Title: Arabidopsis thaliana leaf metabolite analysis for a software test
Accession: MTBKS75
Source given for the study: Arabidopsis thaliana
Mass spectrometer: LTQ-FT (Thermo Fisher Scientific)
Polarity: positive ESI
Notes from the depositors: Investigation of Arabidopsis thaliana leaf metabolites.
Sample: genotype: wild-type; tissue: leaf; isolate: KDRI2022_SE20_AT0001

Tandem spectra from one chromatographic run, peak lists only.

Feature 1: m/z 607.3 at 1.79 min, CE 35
363.2 9
395.2 100
396.2 7
575.2 3

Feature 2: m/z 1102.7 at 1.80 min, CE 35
339.2 8
340.2 6
372.3 4
391.3 4
485.2 27
486.3 23
487.1 10
504.2 10
505.1 3
514.2 4
515.3 5
537.2 3
598.3 5
599.3 4
607.3 9
608.3 9
619.2 3
632.2 4
647.3 21
648.2 36
665.4 78
666.3 100
713.3 3
746.4 5
834.3 3
835.5 3
874.5 4
891.2 5
892.4 9
893.5 7
971.7 12
989.5 6
1043.6 3
1044.5 34
1074.5 3
1084.6 60

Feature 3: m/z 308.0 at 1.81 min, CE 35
175.1 7
180.1 4
202.0 28
208.1 8
209.1 9
238.1 3
244.0 92
245.1 11
265.9 56
280.0 100

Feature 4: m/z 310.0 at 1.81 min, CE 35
175.1 4
177.1 6
180.1 3
202.1 12
204.0 21
208.2 6
209.1 8
210.2 4
211.2 4
225.0 2
240.1 3
244.1 30
245.1 11
246.1 62
247.1 8
268.0 62
281.2 12
282.0 100

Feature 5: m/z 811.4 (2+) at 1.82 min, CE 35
308.2 4
456.0 3
538.1 2
666.2 19
666.8 4
671.5 3
679.8 24
680.5 70
681.5 2
691.6 3
722.9 27
727.7 4
728.4 5
736.2 44
736.9 100
737.5 40
780.3 2
787.9 8
788.5 25
793.2 6
793.9 10
794.9 3
801.9 9
994.4 5
995.5 6
1065.4 6
1066.4 10
1067.4 3
1164.5 18
1165.6 26
1166.7 6
1221.7 7
1222.6 10
1223.7 3

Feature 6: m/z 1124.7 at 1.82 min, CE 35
864.6 2
994.6 6
995.6 7
1037.6 3
1038.6 4
1065.6 77
1066.6 100
1095.6 3
1096.6 4
1105.6 17
1106.6 27

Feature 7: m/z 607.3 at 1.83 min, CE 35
363.2 9
395.2 100
396.3 3
575.3 2

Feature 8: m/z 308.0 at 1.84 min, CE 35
175.0 6
180.2 5
202.1 30
208.1 6
209.1 9
216.0 2
223.1 3
238.0 3
244.0 83
245.1 15
266.0 58
280.0 100

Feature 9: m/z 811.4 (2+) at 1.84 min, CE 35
308.2 2
538.2 2
555.3 2
666.1 15
666.9 3
679.8 27
680.5 27
722.3 7
723.1 10
727.6 5
728.5 3
736.6 100
737.4 16
787.8 10
788.5 12
793.1 7
794.0 4
801.4 3
802.0 5
994.3 3
995.4 2
1065.5 7
1066.5 4
1164.5 15
1165.5 10
1166.6 4
1221.5 8
1222.5 5

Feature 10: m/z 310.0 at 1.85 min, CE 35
175.1 3
177.1 5
180.2 3
202.0 10
204.1 18
208.1 4
209.0 6
210.1 2
211.2 3
225.0 2
240.0 3
244.0 31
245.2 12
246.0 56
247.1 8
267.3 4
267.9 58
280.8 7
282.0 100

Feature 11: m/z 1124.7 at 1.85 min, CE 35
864.5 3
995.7 7
1038.6 4
1065.8 24
1066.6 100
1096.7 4
1105.9 4
1106.6 23

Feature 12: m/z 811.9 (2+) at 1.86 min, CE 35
666.2 10
667.0 4
680.2 32
681.0 20
722.7 9
723.5 7
728.8 2
736.9 100
737.9 9
788.6 20
789.5 3
793.3 2
793.9 6
801.8 4
802.5 6
994.5 2
995.4 2
1065.4 3
1066.5 6
1067.6 2
1164.6 6
1165.6 11
1166.6 7
1167.6 2
1221.6 2
1222.5 6
1223.6 3

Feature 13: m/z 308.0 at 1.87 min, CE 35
175.1 9
180.2 3
202.1 28
208.1 10
209.2 8
238.0 2
244.1 95
245.1 13
265.9 58
280.1 100

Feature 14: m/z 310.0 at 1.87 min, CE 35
175.2 3
177.0 6
180.2 3
202.0 11
203.1 2
204.1 18
208.2 5
209.2 7
210.3 4
211.2 3
225.1 3
240.0 3
244.0 25
245.1 12
246.1 64
247.1 9
267.9 59
281.0 7
282.1 100

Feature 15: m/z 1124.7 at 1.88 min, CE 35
864.5 2
994.6 2
995.5 7
1038.6 4
1065.7 19
1066.6 100
1096.6 4
1106.5 31

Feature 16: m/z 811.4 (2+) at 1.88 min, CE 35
308.2 2
538.2 2
666.1 14
667.0 2
679.8 28
680.5 31
722.7 14
723.5 3
727.7 4
736.6 100
737.4 15
788.0 16
788.9 4
792.8 3
793.5 7
801.4 2
802.0 5
994.4 4
995.4 2
1065.4 7
1066.5 5
1164.5 14
1165.5 10
1166.5 3
1221.5 7
1222.6 4

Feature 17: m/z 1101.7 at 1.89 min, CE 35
339.2 6
357.1 2
372.1 2
391.3 3
485.2 26
486.2 8
504.2 4
514.1 3
598.2 2
607.3 11
619.4 2
632.3 3
647.3 33
665.3 100
745.3 4
834.2 4
874.1 2
891.5 8
892.4 5
970.4 6
988.4 3
1043.3 9
1073.4 3
1083.6 33

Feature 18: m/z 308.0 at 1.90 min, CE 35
175.1 9
180.1 3
202.0 35
208.0 9
209.1 11
223.0 2
238.0 2
244.1 99
245.1 13
266.0 56
280.0 100

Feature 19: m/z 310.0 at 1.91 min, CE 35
175.0 4
177.1 5
180.2 3
202.0 9
204.0 20
208.1 5
209.1 6
210.1 3
211.2 3
240.0 3
244.0 27
245.2 10
246.1 53
247.0 8
268.0 58
281.9 100

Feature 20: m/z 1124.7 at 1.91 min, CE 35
994.5 2
995.6 6
1038.7 4
1065.6 20
1066.6 100
1067.6 2
1096.7 4
1105.9 5
1106.6 25

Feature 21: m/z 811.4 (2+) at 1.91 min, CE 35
308.2 2
439.1 2
456.2 2
666.1 12
667.0 4
679.7 23
680.4 43
681.4 3
722.7 15
723.5 3
728.3 4
736.7 100
737.5 24
788.1 20
789.0 4
793.5 10
802.0 7
994.4 4
995.4 3
1065.4 5
1066.5 5
1067.4 2
1164.5 14
1165.5 14
1166.5 4
1167.5 2
1221.5 4
1222.5 8

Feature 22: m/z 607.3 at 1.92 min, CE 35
363.3 8
395.2 100
396.2 6
575.2 3

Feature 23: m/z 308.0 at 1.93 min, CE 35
175.1 8
180.2 4
202.0 31
208.1 10
209.1 7
223.0 2
238.1 5
244.1 80
245.2 10
265.9 56
280.1 100

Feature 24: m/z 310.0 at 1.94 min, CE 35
175.1 3
177.2 4
180.1 2
202.0 9
204.0 19
208.2 5
209.1 7
210.2 4
211.2 3
225.1 2
240.0 3
244.1 25
245.1 10
246.1 56
247.1 6
267.9 56
281.9 100

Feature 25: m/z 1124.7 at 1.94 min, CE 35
864.4 2
994.6 5
995.6 9
1038.7 4
1065.7 55
1066.6 100
1096.7 4
1105.6 9
1106.6 29

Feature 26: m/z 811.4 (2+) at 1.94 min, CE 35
308.2 3
439.2 3
456.2 3
538.3 3
555.2 2
666.1 22
666.9 3
671.1 2
680.0 79
680.9 12
722.6 20
723.4 4
727.7 4
728.4 3
736.3 80
737.1 100
780.2 2
787.8 12
788.5 19
793.1 10
794.0 6
801.7 10
994.4 5
995.4 3
1065.4 10
1066.5 6
1164.5 23
1165.5 17
1166.5 4
1221.5 9
1222.5 8
1223.6 2

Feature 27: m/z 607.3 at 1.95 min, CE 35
363.2 9
395.2 100
396.2 6
575.2 3

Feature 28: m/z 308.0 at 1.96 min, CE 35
175.1 9
180.1 3
202.1 30
208.3 9
209.1 8
223.1 3
238.0 4
244.1 97
245.0 13
265.9 63
280.0 100

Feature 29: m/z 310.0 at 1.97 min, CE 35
175.0 3
177.1 5
180.1 2
202.0 10
204.1 18
208.2 4
209.1 7
210.3 3
211.2 3
225.0 2
240.0 3
244.1 27
245.1 10
246.1 57
247.0 8
267.1 4
268.0 53
281.9 100

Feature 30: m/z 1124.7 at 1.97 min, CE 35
995.6 6
1038.6 3
1062.8 2
1066.5 100
1096.8 3
1106.5 25
